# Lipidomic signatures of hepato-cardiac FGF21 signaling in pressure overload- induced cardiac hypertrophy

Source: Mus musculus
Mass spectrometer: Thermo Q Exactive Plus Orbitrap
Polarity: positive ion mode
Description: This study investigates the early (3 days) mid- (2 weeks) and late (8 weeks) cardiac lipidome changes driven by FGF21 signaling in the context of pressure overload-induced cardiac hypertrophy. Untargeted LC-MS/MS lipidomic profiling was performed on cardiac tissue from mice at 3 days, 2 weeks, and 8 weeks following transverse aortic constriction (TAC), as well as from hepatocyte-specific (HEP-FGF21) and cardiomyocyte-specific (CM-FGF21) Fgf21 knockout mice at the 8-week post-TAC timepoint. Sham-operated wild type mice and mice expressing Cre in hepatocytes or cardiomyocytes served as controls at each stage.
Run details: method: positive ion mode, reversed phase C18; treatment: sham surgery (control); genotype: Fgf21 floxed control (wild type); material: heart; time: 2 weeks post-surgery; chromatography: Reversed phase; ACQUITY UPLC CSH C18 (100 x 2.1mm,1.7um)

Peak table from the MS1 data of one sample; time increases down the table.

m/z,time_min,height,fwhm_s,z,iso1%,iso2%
1195.3312,5.96,8.2e4,7,2,139,-
180.1016,5.96,7.0e4,48,-,-,-
714.5069,5.97,5.9e5,8,1,40,-
742.5752,5.97,2.0e5,10,1,43,-
838.5369,5.97,1.1e5,6,-,-,-
866.5220,5.97,7.3e4,10,-,-,-
916.6824,5.97,7.2e4,9,-,-,-
195.1489,5.97,6.7e4,24,-,-,-
851.6342,6.00,3.6e5,7,1,55,17
826.6066,6.00,2.9e5,13,-,-,-
426.3205,6.00,2.5e5,7,2,44,-
889.5288,6.01,1.6e5,13,-,-,-
746.5124,6.03,9.3e5,8,-,-,-
844.5836,6.03,3.8e5,17,1,65,-
195.1224,6.03,1.6e5,4,-,-,-
768.4962,6.03,1.1e5,8,-,-,-
554.4773,6.03,9.2e4,6,-,-,-
274.1642,6.03,7.0e4,51,-,-,-
848.5774,6.03,6.8e4,6,-,-,-
362.2165,6.04,1.1e5,49,-,-,-
388.2111,6.04,7.7e4,48,-,-,-
836.6157,6.04,6.6e4,12,-,-,-
788.5581,6.06,1.1e6,16,1,50,-
376.2945,6.06,8.1e5,7,2,44,-
164.1432,6.06,4.3e5,38,-,-,-
836.5196,6.06,3.0e5,7,1,55,-
222.1484,6.06,9.8e4,43,-,-,-
156.1381,6.06,9.2e4,52,-,-,-
786.5042,6.07,5.4e5,7,1,49,-
808.4853,6.07,7.5e4,5,-,-,-
186.0578,6.09,5.9e5,35,-,-,-
760.4897,6.09,1.6e5,9,1,45,-
589.5188,6.09,1.5e5,9,1,41,-
908.6164,6.09,1.3e5,10,-,-,-
330.2633,6.09,6.7e4,14,-,-,-
346.2216,6.10,1.2e5,33,-,-,-
374.2529,6.10,1.1e5,32,-,-,-
777.6130,6.10,7.1e4,8,-,-,-
353.2917,6.12,3.4e5,8,2,52,-
195.1223,6.12,1.4e5,8,-,-,-
